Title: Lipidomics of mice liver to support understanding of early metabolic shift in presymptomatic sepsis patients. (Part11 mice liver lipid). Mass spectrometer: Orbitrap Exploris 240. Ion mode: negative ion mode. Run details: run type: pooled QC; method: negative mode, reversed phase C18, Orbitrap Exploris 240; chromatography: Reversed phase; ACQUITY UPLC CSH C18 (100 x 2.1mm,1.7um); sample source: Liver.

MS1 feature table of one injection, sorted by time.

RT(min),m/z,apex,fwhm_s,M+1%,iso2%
8.81,502.859,9.9e4,28,-,-
8.81,294.885,9.1e4,24,-,-
8.81,321.904,8.1e4,24,-,-
8.82,242.943,3.4e5,40,-,-
8.82,876.586,1.2e5,9,55,-
8.82,378.918,1.1e5,22,-,-
8.82,434.872,9.8e4,44,-,-
8.83,257.819,1.2e5,38,-,-
8.83,255.822,1.2e5,26,-,-
8.85,219.845,4.7e5,41,-,-
8.85,215.868,2.2e5,41,-,-
8.85,229.920,1.5e5,26,-,-
8.85,231.918,1.1e5,28,-,-
8.85,263.889,1.0e5,21,-,-
8.85,913.582,1.0e5,8,58,-
8.85,223.839,7.4e4,31,-,-
8.86,856.609,2.0e5,13,45,17
8.87,850.598,1.9e5,12,57,-
8.87,775.546,1.3e5,11,37,-
8.87,672.497,1.3e5,10,40,-
8.87,492.109,1.2e5,39,34,-
8.88,798.544,2.3e5,9,58,-
8.88,887.565,1.0e5,8,51,-
8.90,421.226,1.8e5,12,-,-
8.90,904.431,8.5e4,10,-,-
8.90,978.418,7.3e4,8,61,-
8.91,910.435,1.3e5,9,-,-
8.91,926.413,9.0e4,8,58,29
8.91,981.426,8.8e4,8,-,-
8.91,966.451,7.7e4,9,70,-
8.92,820.478,3.5e5,9,45,15
8.92,988.444,3.0e5,9,52,16
8.92,806.473,2.4e5,10,78,-
8.92,926.475,2.0e5,8,45,22
8.92,836.495,1.9e5,10,74,44
8.92,1056.432,1.3e5,9,51,-
8.92,1118.402,1.1e5,7,51,-
8.92,869.457,8.4e4,10,-,-
8.93,884.487,3.7e5,9,53,17
8.93,780.471,3.6e5,10,46,40
8.93,842.458,2.3e5,10,45,-
8.93,982.428,2.2e5,10,61,26
8.93,1468.012,1.9e5,7,84,41
8.93,936.430,1.3e5,6,63,46
8.93,874.462,1.2e5,10,81,-
8.93,867.438,1.2e5,9,-,-
8.93,952.474,8.6e4,9,61,-
8.93,935.475,7.4e4,6,-,-
8.93,909.446,7.4e4,7,-,-
8.94,1446.033,3.8e5,7,91,48
8.94,856.494,2.6e5,9,46,-
8.94,864.612,2.2e5,10,54,-
8.94,1050.416,1.7e5,8,53,-
8.94,492.362,1.1e5,18,-,-
8.94,922.576,1.0e5,10,55,-
8.94,1090.125,8.8e4,7,52,-
8.96,1086.129,4.3e5,9,93,-
8.96,904.481,1.3e5,9,68,-
8.96,848.458,1.2e5,9,-,-
8.96,785.509,1.1e5,12,44,-
8.96,837.548,9.8e4,7,-,-
8.96,870.443,9.6e4,10,50,48
8.97,934.469,1.3e5,7,-,-
8.97,911.436,7.5e4,10,-,-
8.98,1085.128,3.7e5,10,-,-
8.98,868.444,1.1e5,10,-,-
8.99,491.359,3.0e5,16,-,-
8.99,1088.127,2.4e5,10,63,-
8.99,918.539,1.1e5,12,53,-
9.00,1014.565,3.7e5,10,58,21
9.00,998.526,1.2e5,7,49,42
9.01,1076.537,3.6e5,9,60,24
9.01,930.555,2.5e5,9,75,-
9.01,895.582,2.2e5,8,43,-
9.01,856.566,1.9e5,9,46,17
9.01,1026.162,1.9e5,11,103,64
9.01,992.571,1.5e5,9,67,-
9.01,1144.525,1.2e5,9,78,-
9.01,843.587,1.1e5,12,41,-
9.01,1030.537,9.5e4,9,67,-
9.01,1066.512,9.3e4,7,69,49
9.01,1206.492,8.0e4,10,67,-
9.02,1012.570,1.0e5,7,41,-
9.02,1040.566,8.4e4,9,59,-
9.02,1082.553,7.9e4,9,-,-
9.02,842.591,7.9e4,18,-,-
9.02,1004.537,7.4e4,9,-,-
9.02,1026.526,7.3e4,9,-,-
9.03,868.562,4.9e5,10,50,48
9.03,727.107,3.9e5,9,65,58
9.03,907.207,2.3e5,9,-,-
9.03,908.208,2.2e5,9,82,52
9.03,962.553,1.9e5,8,78,-
9.03,936.551,1.8e5,10,59,49
9.03,1138.507,1.2e5,8,72,-
9.04,203.074,8.8e4,20,-,-
9.04,1069.515,8.7e4,3,-,-
9.05,878.499,1.5e5,7,-,-
9.05,882.603,1.5e5,10,-,-
9.05,1456.075,1.5e5,9,99,59
9.05,239.903,1.1e5,14,-,-
9.05,1083.564,9.0e4,10,48,-
9.05,1021.199,8.9e4,9,-,-
9.06,1025.159,2.0e5,10,-,-
9.06,1029.158,7.5e4,10,45,-
9.08,203.087,1.9e5,20,-,-
9.08,820.514,1.3e5,7,50,-
9.08,495.244,7.9e4,93,-,-
9.09,222.028,1.1e5,49,-,-
9.09,882.479,1.0e5,7,37,-
9.09,203.082,1.0e5,16,-,-
9.09,417.207,8.3e4,8,-,-
9.09,834.526,7.6e4,8,-,-
9.10,831.525,2.0e5,11,41,-
9.10,978.510,1.2e5,11,-,-
9.10,953.122,1.1e5,9,77,77
9.11,790.539,3.8e5,9,65,21
9.11,607.328,2.5e5,41,41,-
9.11,898.496,2.2e5,10,-,-
9.11,912.542,1.3e5,9,-,-
9.11,905.611,1.2e5,10,26,-
9.11,201.071,1.0e5,18,-,-
9.11,1107.468,8.2e4,16,62,-
9.12,892.539,2.4e5,11,68,-
9.12,910.522,2.3e5,10,31,-
9.12,863.522,1.8e5,12,-,-
9.12,904.509,1.1e5,14,-,-
9.13,494.245,3.5e5,134,-,-
9.13,770.530,3.5e5,11,44,-
9.13,966.479,1.3e5,12,-,-
9.13,920.492,9.4e4,10,71,-
9.14,830.522,4.3e5,12,-,-
9.14,760.528,2.7e5,12,-,-
9.14,1038.477,2.4e5,12,49,27
9.14,904.607,1.9e5,9,-,-
9.14,983.532,1.9e5,8,-,-
9.14,1106.463,1.6e5,12,-,-
9.14,465.247,1.2e5,95,-,-
9.14,969.484,1.0e5,10,60,-
9.14,1037.474,9.4e4,8,-,-
9.14,849.557,8.2e4,12,-,-
9.14,982.459,7.5e4,12,77,-
9.15,249.978,4.4e5,4,-,-
9.15,235.926,2.8e5,7,-,-
9.15,239.949,2.5e5,4,-,-
9.15,930.513,1.6e5,30,-,-
9.15,208.977,1.2e5,66,-,-
9.15,227.894,9.1e4,5,-,-
9.15,241.946,8.7e4,7,-,-
9.15,965.494,8.3e4,9,-,-
9.16,207.976,3.7e5,107,-,-
9.16,836.519,3.4e5,12,44,31
9.16,838.560,3.1e5,9,52,21
9.16,718.539,9.5e4,7,-,-
9.16,900.485,9.2e4,12,48,-
9.16,1112.483,8.6e4,12,-,-
9.17,1482.091,1.6e5,10,105,48
9.17,960.528,1.0e5,12,-,-
9.17,914.476,1.0e5,13,-,-
9.17,846.501,1.0e5,12,-,-
9.18,761.531,1.4e5,12,-,-
9.18,899.499,1.1e5,11,-,-
9.18,522.195,8.2e4,16,-,-
9.18,832.606,7.7e4,10,54,-
9.19,1044.492,2.4e5,12,49,20
9.19,982.523,1.4e5,12,-,-
9.19,1034.466,9.2e4,8,48,57
9.19,931.513,8.2e4,12,-,-
9.19,1174.450,8.2e4,16,51,-
9.21,850.597,3.6e5,11,49,20
9.21,967.483,8.3e4,10,-,-
9.21,1014.461,8.1e4,8,47,-
9.22,946.474,1.7e5,10,53,-
9.23,878.485,2.9e5,14,55,19
9.24,308.908,8.9e4,18,-,-
9.24,818.522,8.5e4,13,-,-
9.25,886.608,4.6e5,9,52,19
9.26,863.568,8.5e4,12,68,-
9.28,504.135,7.9e4,32,-,-
9.29,212.946,7.7e4,35,-,-
9.30,860.591,1.9e5,9,47,-
9.34,228.960,2.6e5,133,-,-
9.34,854.590,1.9e5,11,-,-
9.34,535.288,7.2e4,33,-,-
9.35,774.543,2.9e5,11,46,13
9.37,875.571,9.2e4,16,-,-
9.38,215.868,2.1e5,3,-,-
9.38,225.897,2.1e5,3,-,-
9.38,217.865,1.3e5,5,-,-
9.38,1065.495,1.3e5,18,-,-
9.38,229.921,1.1e5,4,-,-
9.38,231.917,7.9e4,9,-,-
9.39,792.514,9.3e4,10,39,-
9.40,924.508,2.2e5,16,-,-
9.40,940.488,1.1e5,23,-,-
9.40,1019.504,9.8e4,18,-,-
9.41,795.550,3.6e5,30,-,-
9.41,1070.508,3.4e5,17,-,-
9.41,1064.491,2.4e5,17,-,-
9.41,918.554,2.2e5,16,60,-
9.41,889.545,2.1e5,16,-,-
9.41,801.613,1.9e5,11,46,19
9.41,822.569,1.6e5,18,-,-
9.41,766.500,1.1e5,9,41,-
9.41,1008.474,1.0e5,19,-,-
9.41,1200.469,9.2e4,17,-,-
9.41,951.520,8.9e4,15,-,-
9.41,257.955,8.8e4,30,-,-
9.41,954.504,7.5e4,13,-,-
9.41,1087.490,7.4e4,18,-,-
9.42,1034.537,9.1e4,18,-,-
9.42,1063.488,9.1e4,15,-,-
9.42,1072.515,7.2e4,13,-,-
9.44,1087.128,1.7e5,9,54,35
9.44,995.501,1.5e5,8,-,-
9.44,1085.128,1.4e5,11,87,-
9.44,991.510,8.4e4,14,-,-
9.45,856.537,4.6e5,16,46,-
9.45,796.547,3.3e5,18,42,12
9.45,821.565,2.9e5,17,-,-
9.45,888.537,2.8e5,15,-,-
9.45,956.523,1.7e5,18,57,-
9.45,966.550,1.6e5,17,-,-
9.45,925.511,1.3e5,17,-,-
9.45,946.505,1.1e5,12,59,32
9.45,920.557,8.6e4,14,-,-
9.45,1139.501,7.3e4,17,-,-
9.46,864.532,1.5e5,16,49,-
9.46,1018.494,1.0e5,18,-,-
9.46,890.549,9.4e4,14,-,-
9.46,941.495,7.7e4,17,51,-
9.46,950.509,7.3e4,20,-,-
9.47,1009.547,1.8e5,18,-,-
9.47,1132.479,1.7e5,18,60,33
9.47,992.493,1.7e5,20,63,-
9.47,1086.482,9.9e4,17,-,-
9.47,990.167,9.0e4,9,85,-
9.47,824.580,8.4e4,11,57,-
9.48,862.533,3.6e5,18,-,-
9.48,1071.512,1.6e5,16,-,-
9.48,728.523,1.4e5,11,53,-
9.48,910.207,1.2e5,11,-,-
9.48,1138.498,1.0e5,22,-,-
9.48,967.556,8.9e4,21,-,-
9.48,1024.511,8.4e4,15,61,-
9.50,727.108,3.2e5,11,71,64
9.50,204.974,2.5e5,32,-,-
9.50,973.106,9.6e4,9,-,-
9.50,1060.477,8.9e4,32,-,-
9.50,875.145,7.6e4,14,79,93
9.51,907.207,2.9e5,10,72,63
9.51,977.170,1.1e5,10,-,-
9.51,1024.199,1.0e5,13,41,-
9.51,565.281,1.0e5,38,-,-
9.51,923.149,9.8e4,11,47,-
9.51,827.629,7.7e4,14,61,-
9.52,1021.199,2.3e5,10,90,-
9.52,933.215,1.0e5,9,79,75
9.52,922.151,8.5e4,11,-,-
9.52,970.202,8.2e4,9,97,83
9.53,207.837,1.9e5,9,-,-
9.53,980.133,1.6e5,9,70,90
9.53,970.108,1.4e5,7,56,108
9.53,229.874,1.4e5,32,-,-
9.53,979.170,1.1e5,7,-,-
9.53,508.876,9.5e4,10,-,-
9.53,1006.124,8.6e4,11,90,63
9.55,219.845,3.9e5,14,-,-
9.55,221.842,2.5e5,28,-,-
9.55,945.183,1.9e5,9,65,54
9.55,205.840,1.7e5,9,-,-
9.55,372.901,1.5e5,12,-,-
9.55,310.931,1.4e5,28,-,-
9.55,209.834,7.6e4,9,-,-
9.56,1023.198,1.9e5,10,-,-
9.56,943.183,1.7e5,10,89,-
9.56,921.150,1.1e5,12,-,-
9.56,502.859,1.0e5,11,-,-
9.56,828.516,8.3e4,9,55,-
9.57,750.543,3.2e5,13,48,14
9.57,242.943,3.2e5,29,-,-
9.57,440.888,1.6e5,27,-,-
9.57,378.918,1.3e5,11,-,-
9.57,978.172,9.7e4,9,-,-
9.57,570.846,8.9e4,11,-,-
9.58,261.892,1.5e5,17,-,-
9.58,248.900,8.9e4,28,-,-
9.58,294.885,8.4e4,26,-,-
9.58,257.819,8.2e4,8,-,-
9.58,263.889,8.0e4,28,-,-
9.58,255.822,7.7e4,8,-,-
9.59,764.523,9.4e4,11,-,-
9.61,767.543,1.9e5,10,-,-
9.61,872.499,1.0e5,8,44,-
9.62,575.482,4.0e5,9,26,-
9.62,810.527,1.3e5,10,51,-
9.63,225.002,7.6e4,32,-,-
9.64,661.369,2.7e5,9,43,67
9.64,696.486,1.7e5,9,55,-
9.64,676.520,7.3e4,7,-,-
9.65,671.398,4.4e5,9,45,41
9.65,766.539,3.7e5,10,-,-
9.65,624.478,1.4e5,9,35,-
9.65,595.101,7.3e4,7,-,-
9.67,595.487,3.0e5,9,55,-
9.67,536.504,2.3e5,7,35,-
9.67,608.506,1.7e5,9,45,-
9.67,203.082,9.3e4,10,-,-
9.67,1026.162,8.7e4,9,-,-
9.67,1183.497,8.5e4,16,53,-
9.67,1188.513,7.3e4,16,70,-
9.68,939.561,1.9e5,13,-,-
9.68,952.513,1.4e5,12,45,-
9.68,1054.542,1.3e5,16,-,-
9.69,681.427,3.6e5,9,47,-
9.69,621.521,1.5e5,7,41,-
9.69,1006.539,1.5e5,14,-,-
9.69,875.510,1.1e5,12,-,-
9.69,970.573,8.1e4,12,-,-
9.70,968.571,2.5e5,12,-,-
9.70,986.555,2.4e5,14,-,-
9.70,848.498,1.4e5,14,74,-
9.70,927.517,1.4e5,14,74,-
9.70,1042.510,1.3e5,16,-,-
9.70,1036.558,1.1e5,14,-,-
9.70,1089.127,9.9e4,9,-,-
9.70,855.702,8.8e4,10,-,-
9.70,982.538,7.9e4,17,78,-
9.70,1001.535,7.7e4,14,-,-
9.70,1015.088,7.6e4,7,-,-
9.71,990.566,4.9e5,15,-,-
9.71,924.585,4.2e5,11,28,-
9.71,846.561,2.8e5,13,47,-
9.71,938.553,2.4e5,13,-,-
9.71,203.087,2.0e5,13,-,-
9.71,1085.128,1.8e5,9,-,-
9.71,860.534,1.8e5,12,25,-
9.71,904.519,1.3e5,13,60,-
9.71,988.571,1.2e5,11,-,-
9.71,1017.574,9.8e4,16,-,-
9.71,461.116,8.4e4,9,-,-
9.71,1250.483,7.6e4,16,-,-
9.72,1053.539,3.5e5,14,-,-
9.72,988.484,2.9e5,14,65,-
9.72,871.581,2.9e5,14,46,-
9.72,814.597,1.9e5,11,50,-
9.72,913.553,1.5e5,13,-,-
9.72,915.554,9.1e4,12,-,-
9.72,1007.548,8.8e4,14,-,-
9.72,201.071,8.4e4,13,-,-
9.72,1044.508,7.9e4,14,-,-
9.72,1051.461,7.8e4,12,-,-
9.73,249.978,4.4e5,3,-,-
9.73,491.359,2.5e5,14,38,-
9.73,1087.126,1.9e5,9,70,-
9.73,1059.562,1.5e5,12,-,-
9.73,1045.518,1.4e5,7,-,-
9.73,996.518,1.0e5,13,61,-
9.73,994.501,8.3e4,14,-,-
9.74,1114.507,1.9e5,15,56,-
9.74,888.503,1.6e5,12,49,-
9.74,969.573,1.6e5,12,-,-
9.74,874.501,1.4e5,10,-,-
9.74,1058.487,7.8e4,15,-,-
9.75,906.553,4.0e5,12,46,-
9.75,926.514,3.2e5,13,-,-
9.75,991.569,2.7e5,14,39,-
9.75,1120.524,2.3e5,15,57,-
9.75,1086.128,1.6e5,10,-,-
9.75,1182.495,1.2e5,17,-,-
9.75,1050.454,1.1e5,13,-,-
9.75,855.487,1.0e5,11,-,-
9.75,1013.089,9.2e4,9,81,-
9.75,1136.497,8.4e4,12,-,-
9.75,850.497,7.7e4,13,-,-
9.76,974.522,1.8e5,14,59,-
9.76,914.550,1.6e5,16,-,-
9.76,858.601,1.4e5,12,-,-
9.76,1056.472,1.3e5,14,59,-
9.76,1113.505,1.1e5,12,-,-
9.76,1068.510,1.0e5,15,89,-
9.76,893.155,9.6e4,10,83,67
9.78,912.549,2.4e5,14,-,-
9.78,1058.554,1.3e5,16,-,-
9.78,980.536,1.1e5,15,-,-
9.78,910.482,9.3e4,14,-,-
9.78,1110.497,8.4e4,17,-,-
9.78,467.190,7.3e4,13,-,-
9.79,960.548,2.5e5,17,53,-
9.79,899.581,2.4e5,17,29,-
9.79,820.562,1.4e5,18,-,-
9.79,1016.570,1.2e5,18,-,-
9.81,1025.160,8.9e4,14,-,-
9.82,700.528,1.2e5,11,-,-
9.83,948.594,2.1e5,11,51,19
9.83,977.153,1.0e5,8,93,78
9.83,883.616,7.7e4,9,-,-
9.83,300.013,7.3e4,13,-,-
9.84,816.555,2.0e5,9,57,15
9.84,776.552,1.4e5,13,-,-
